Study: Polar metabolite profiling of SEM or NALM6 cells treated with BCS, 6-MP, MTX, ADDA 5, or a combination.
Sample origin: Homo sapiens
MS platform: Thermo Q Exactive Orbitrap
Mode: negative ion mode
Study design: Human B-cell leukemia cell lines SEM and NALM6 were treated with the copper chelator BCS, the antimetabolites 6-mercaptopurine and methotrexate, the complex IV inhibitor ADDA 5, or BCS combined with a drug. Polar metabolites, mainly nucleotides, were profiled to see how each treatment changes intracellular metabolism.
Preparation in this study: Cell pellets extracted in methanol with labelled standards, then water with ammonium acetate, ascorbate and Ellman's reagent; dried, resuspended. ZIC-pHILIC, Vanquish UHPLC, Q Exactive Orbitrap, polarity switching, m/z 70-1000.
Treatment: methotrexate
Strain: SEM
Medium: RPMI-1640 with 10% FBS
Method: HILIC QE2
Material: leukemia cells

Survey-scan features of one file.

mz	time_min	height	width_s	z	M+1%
516.966	12.98	2.3e5	21	-	-
375.069	13.00	2.6e5	17	-	-
304.032	13.03	2.2e5	12	-	-
80.965	13.08	7.0e5	296	-	-
256.956	13.08	4.7e5	20	-	-
337.042	13.18	1.4e6	14	1	10
138.966	13.20	2.8e5	24	-	-
521.984	13.26	1.2e6	18	1	13
579.029	13.28	2.8e5	14	1	17
271.473	13.28	2.4e5	17	2	27
543.952	13.30	6.3e5	18	1	25
141.021	13.33	8.7e5	18	1	7
312.037	13.38	8.0e5	18	-	-
345.058	13.41	1.2e6	13	1	12
219.015	13.41	7.7e5	15	1	8
349.042	13.43	3.5e5	19	1	15
518.091	13.50	4.1e5	17	1	24
129.021	13.51	7.1e5	147	-	-
138.021	13.53	7.4e5	239	-	-
173.010	13.59	3.7e5	44	-	-
199.009	13.61	4.2e5	72	-	-
187.967	13.61	2.0e5	15	-	-
337.042	13.69	1.1e6	28	1	12
145.016	13.82	1.0e6	32	1	6
394.064	13.82	3.4e5	18	-	-
319.031	13.94	4.0e5	18	-	-
345.058	13.97	9.5e5	14	1	12
373.042	13.99	3.7e5	14	1	18
172.063	13.99	2.4e5	14	-	-
663.117	13.99	2.4e5	10	-	-
240.052	14.02	2.3e6	12	1	10
342.045	14.02	1.1e6	14	1	10
110.026	14.02	8.2e5	15	1	6
216.052	14.02	5.0e5	14	1	8
418.031	14.02	4.2e5	12	1	13
159.529	14.02	3.1e5	14	2	18
364.027	14.02	2.2e5	15	1	11
284.042	14.04	2.9e5	12	-	-
440.012	14.04	2.0e5	14	-	-
335.063	14.07	8.1e5	18	1	12
273.062	14.07	6.0e5	17	1	11
275.041	14.17	2.7e5	20	1	11
308.027	14.17	2.2e5	14	-	-
336.058	14.50	2.2e5	14	1	16
347.026	14.57	1.5e6	17	-	-
185.988	14.68	2.8e5	126	-	-
173.106	14.78	2.6e6	23	1	7
131.084	14.78	1.2e6	23	1	5
138.095	14.81	3.7e5	21	-	-
195.087	14.81	3.0e5	26	-	-
214.000	14.83	1.2e6	157	-	-
183.114	14.83	1.1e6	23	-	-
178.061	14.83	2.7e5	27	-	-
116.930	14.86	9.6e5	63	-	-
170.011	14.86	6.3e5	157	-	-
194.907	14.88	4.9e5	120	-	-
519.050	14.98	2.7e5	18	1	24
254.982	15.08	3.3e5	15	-	-
229.977	15.19	3.2e5	115	-	-
94.981	15.40	2.2e6	9	-	-
118.944	15.71	2.6e5	118	-	-
390.032	15.73	2.1e5	17	1	13
94.981	15.76	2.2e6	82	-	-
378.989	15.83	7.4e5	19	-	-
145.016	15.83	4.4e5	9	-	-
413.959	15.88	2.0e5	20	1	13
366.971	15.91	2.3e5	26	1	15
322.981	15.91	2.0e5	23	-	-
127.005	16.04	2.4e5	76	-	-
129.021	16.12	4.8e5	20	-	-
141.003	16.20	2.7e5	19	1	8
335.008	16.22	2.2e5	23	1	13
145.016	16.35	4.5e5	79	-	-
129.021	16.43	4.7e5	19	-	-
363.978	16.61	1.1e6	19	1	14
129.021	16.66	4.8e5	45	-	-
128.037	16.66	4.0e5	6	-	-
118.944	17.02	2.9e5	101	-	-
94.981	17.15	2.0e6	12	-	-
129.021	17.39	4.2e5	20	-	-
128.037	17.39	3.9e5	28	-	-
145.016	17.46	4.4e5	56	-	-
172.959	17.46	3.3e5	144	-	-
154.949	17.46	2.1e5	150	-	-
128.037	17.67	3.6e5	6	-	-
129.021	17.82	4.1e5	18	-	-
94.981	17.85	1.9e6	20	-	-
128.037	17.85	3.6e5	11	-	-
118.944	17.95	2.8e5	40	-	-
129.021	18.18	3.6e5	9	-	-
128.037	18.18	3.5e5	11	-	-
80.965	18.24	5.4e5	23	-	-
128.037	18.44	3.7e5	31	-	-
94.981	18.47	2.0e6	31	-	-
80.965	18.49	5.8e5	90	-	-
138.021	18.49	5.3e5	69	-	-
365.993	18.49	3.1e5	15	-	-
122.964	18.64	2.0e5	7	-	-
220.919	18.67	4.4e5	29	-	-
288.888	18.67	3.9e5	26	-	-
122.974	18.67	2.4e5	9	-	-
248.895	18.69	4.5e5	26	-	-
686.781	18.69	4.4e5	19	-	-
226.019	18.69	2.5e5	23	-	-
246.943	18.69	2.1e5	13	-	-
336.901	18.71	1.4e6	26	-	-
352.863	18.71	1.0e6	25	-	-
229.024	18.71	3.0e5	4	-	-
211.954	18.71	2.4e5	33	-	-
560.317	18.73	5.3e5	17	-	-
312.914	18.74	2.1e6	28	-	-
246.898	18.74	1.2e6	29	-	-
526.828	18.74	1.1e6	22	-	-
228.944	18.74	7.1e5	26	-	-
522.863	18.74	5.6e5	19	-	-
826.733	18.74	5.2e5	23	-	-
400.896	18.74	5.0e5	25	-	-
789.408	18.74	4.9e5	28	-	-
294.921	18.74	4.4e5	26	-	-
182.924	18.74	4.4e5	30	-	-
932.698	18.74	3.7e5	23	-	-
580.814	18.74	2.8e5	22	-	-
268.939	18.74	2.3e5	28	-	-
229.027	18.74	2.3e5	4	-	-
354.860	18.76	2.9e5	24	-	-
140.980	18.76	2.7e6	36	-	-
277.925	18.76	1.4e6	26	-	-
180.927	18.76	1.1e6	32	-	-
507.836	18.76	1.1e6	25	-	-
482.871	18.76	1.1e6	24	-	-
171.962	18.76	9.1e5	29	-	-
296.908	18.76	8.7e5	29	1	10
256.927	18.76	8.4e5	26	-	-
950.691	18.76	7.3e5	20	-	-
270.929	18.76	6.5e5	28	-	-
162.906	18.76	4.4e5	13	-	-
400.846	18.76	3.6e5	23	-	-
468.856	18.76	3.6e5	22	-	-
228.839	18.76	3.4e5	8	-	-
588.836	18.76	3.4e5	20	-	-
162.952	18.76	2.6e5	19	-	-
156.956	18.76	2.3e5	26	-	-
383.889	18.76	2.2e5	25	-	-
122.932	18.76	2.0e5	12	-	-
368.885	18.78	1.2e6	23	-	-
580.313	18.78	3.3e5	19	-	-
394.852	18.78	2.5e5	22	-	-
270.942	18.79	2.6e6	26	1	6
310.935	18.79	2.4e6	26	1	5
579.812	18.79	2.4e6	21	-	-
376.907	18.79	2.0e6	25	-	-
230.936	18.79	1.6e6	28	-	-
416.900	18.79	1.5e6	26	-	-
286.891	18.79	1.3e6	26	-	-
613.802	18.79	1.3e6	23	1	50
897.708	18.79	1.2e6	25	-	-
162.954	18.79	7.9e5	16	-	-
719.265	18.79	7.3e5	16	-	-
547.828	18.79	7.3e5	23	-	-
228.942	18.79	6.0e5	16	-	-
666.282	18.79	5.8e5	20	-	-
838.061	18.79	5.5e5	16	-	-
164.979	18.79	5.5e5	33	-	-
362.891	18.79	5.2e5	24	-	-
458.827	18.79	4.5e5	22	-	-
400.890	18.79	4.4e5	25	-	-
334.917	18.79	4.3e5	26	-	-
124.973	18.79	4.0e5	32	-	-
484.851	18.79	3.0e5	20	-	-
375.923	18.79	2.7e5	17	-	-
79.865	18.79	2.7e5	12	-	-
498.819	18.79	2.7e5	26	-	-
440.892	18.79	2.5e5	24	-	-
103.414	18.79	2.2e5	7	-	-
335.900	18.80	2.4e6	27	-	-
683.443	18.80	4.0e5	22	-	-
653.797	18.80	3.2e5	19	-	-
673.798	18.80	2.1e5	19	-	-
738.760	18.81	2.8e6	22	1	12
758.758	18.81	1.4e6	25	1	20
203.987	18.81	1.1e6	30	-	-
269.928	18.81	9.9e5	28	-	-
162.967	18.81	8.7e5	30	-	-
184.969	18.81	8.5e5	35	-	-
802.741	18.81	6.8e5	26	-	-
772.249	18.81	6.5e5	12	2	60
873.382	18.81	3.9e5	16	-	-
767.417	18.81	3.1e5	29	-	-
368.384	18.83	1.8e6	23	-	-
343.897	18.83	6.9e5	26	-	-
314.900	18.83	2.6e6	22	-	-
771.747	18.83	2.5e6	22	1	15
652.791	18.83	2.3e6	23	-	-
791.743	18.83	2.2e6	22	-	-
348.388	18.83	2.0e6	23	-	-
401.370	18.83	1.9e6	22	-	-
453.850	18.83	1.8e6	21	-	-
269.958	18.83	1.6e6	29	1	4
844.727	18.83	1.6e6	25	-	-
864.723	18.83	1.2e6	22	1	25
970.687	18.83	9.3e5	22	-	-
295.405	18.83	8.1e5	22	-	-
392.855	18.83	7.5e5	25	-	-
686.280	18.83	6.4e5	16	-	-
237.933	18.83	6.3e5	27	-	-
296.919	18.83	5.9e5	28	-	-
825.230	18.83	4.9e5	16	-	-
244.963	18.83	4.3e5	25	-	-
898.210	18.83	3.9e5	12	-	-
548.829	18.83	3.8e5	24	-	-
878.715	18.83	2.7e5	16	-	-
140.935	18.83	2.4e5	30	-	-
206.951	18.86	1.9e6	32	-	-
908.711	18.86	1.2e6	22	-	-
480.853	18.86	1.0e6	23	1	7
613.301	18.86	7.1e5	14	1	9
739.261	18.86	5.3e5	19	-	-
91.639	18.86	4.7e5	23	-	-
845.229	18.86	4.0e5	14	-	-
454.352	18.86	2.7e5	18	-	-
134.975	18.86	2.5e5	29	-	-
931.195	18.86	2.3e5	6	-	-
315.402	18.86	2.1e5	17	-	-
294.886	18.88	4.1e5	24	-	-
420.864	18.88	2.8e5	12	-	-
96.988	18.88	2.1e6	36	-	-
82.975	18.88	1.3e6	25	-	-
309.951	18.88	9.9e5	28	-	-
189.944	18.88	9.6e5	32	-	-
190.956	18.88	7.3e5	29	-	-
633.297	18.88	7.0e5	19	2	73
931.697	18.88	6.7e5	22	-	-
508.836	18.88	6.0e5	23	-	-
792.245	18.88	4.9e5	17	2	63
560.818	18.88	4.2e5	13	-	-
402.884	18.88	3.7e5	23	-	-
666.783	18.88	3.4e5	22	-	-
449.861	18.88	2.7e5	23	-	-
82.973	18.88	2.6e5	23	-	-
79.865	18.88	2.6e5	9	-	-
898.710	18.88	2.3e5	12	-	-
225.969	18.88	2.3e5	26	-	-
877.712	18.91	1.4e6	22	-	-
442.865	18.91	9.0e5	24	-	-
162.968	18.91	8.5e5	32	-	-
190.944	18.91	5.7e5	29	-	-
123.972	18.91	5.3e5	33	-	-
860.051	18.91	4.9e5	23	-	-
983.677	18.91	4.8e5	30	-	-
272.922	18.91	4.6e5	24	-	-
229.024	18.91	3.6e5	12	-	-
895.372	18.91	2.7e5	12	-	-
80.012	18.93	1.7e6	38	-	-
348.888	18.93	1.2e6	23	-	-
144.977	18.93	9.1e5	33	-	-
732.094	18.93	4.7e5	7	-	-
185.977	18.93	4.1e5	35	-	-
878.214	18.93	3.4e5	19	-	-
334.913	18.93	3.4e5	17	-	-
620.815	18.93	2.9e5	13	-	-
334.880	18.93	2.4e5	10	-	-
335.398	18.93	2.1e5	17	-	-
349.390	18.93	2.0e5	7	-	-
696.774	18.95	3.0e5	20	-	-
162.906	18.95	3.9e5	17	-	-
228.841	18.95	3.4e5	6	-	-
692.785	18.95	3.2e5	22	-	-
489.854	18.95	2.3e5	25	-	-
162.955	18.98	6.7e5	15	-	-
229.022	18.98	2.1e5	13	-	-
162.955	19.08	4.9e5	15	-	-
162.969	19.17	3.8e5	10	-	-
726.751	19.27	2.0e5	9	-	-
673.770	19.29	2.6e5	5	1	15
946.669	19.30	2.1e5	9	-	-
355.873	19.32	3.1e5	9	-	-
375.870	19.32	2.6e5	11	1	13
408.855	19.32	4.5e5	8	1	12
522.806	19.32	4.2e5	10	1	5
628.773	19.32	4.0e5	8	1	9
840.704	19.32	3.6e5	8	-	-
734.737	19.32	2.9e5	8	-	-
562.800	19.32	2.7e5	9	1	5
416.842	19.35	1.2e6	9	1	5
350.871	19.35	1.2e6	11	1	3
456.835	19.35	5.8e5	11	1	8
856.678	19.35	2.0e5	6	-	-
538.780	19.37	3.0e5	7	1	8
644.747	19.37	2.5e5	6	1	15
424.829	19.37	2.0e5	7	1	23
244.906	19.39	2.5e6	12	1	3
310.878	19.39	1.6e6	11	1	3
178.935	19.40	1.9e6	17	-	-
432.816	19.40	7.3e5	8	1	7
472.809	19.40	3.9e5	9	1	6
366.845	19.42	7.5e5	11	1	4
554.756	19.42	2.4e5	9	1	5
326.852	19.44	1.2e6	12	1	4
488.783	19.44	3.1e5	9	1	7
182.932	19.45	7.2e5	26	-	-
448.790	19.45	5.7e5	8	1	10
570.729	19.45	2.2e5	9	1	9
138.943	19.47	2.7e6	26	1	1
260.880	19.47	1.7e6	17	1	3
382.819	19.47	6.3e5	13	1	4
504.757	19.47	2.9e5	12	1	6
194.909	19.53	4.7e5	28	-	-
276.854	19.60	1.5e6	29	1	3
198.906	19.63	9.8e5	23	-	-
238.860	19.63	8.5e5	23	-	-
294.826	19.63	2.3e5	23	-	-
154.917	19.65	1.1e6	26	-	-
292.828	19.67	8.3e5	23	1	3
374.774	19.67	4.9e5	26	1	5
162.961	19.70	2.7e6	6	-	-
244.906	19.70	2.0e6	3	-	-
326.852	19.70	1.3e6	3	1	2
310.878	19.70	1.0e6	3	-	-
222.886	19.70	7.3e5	24	-	-
366.845	19.70	7.2e5	3	-	-
350.871	19.70	5.8e5	5	-	-
188.940	19.70	5.1e5	6	-	-
432.816	19.70	5.1e5	4	-	-
448.790	19.70	4.6e5	3	1	8
488.783	19.70	2.8e5	3	-	-
496.712	19.73	4.3e5	28	-	-
430.740	19.75	2.2e5	24	-	-
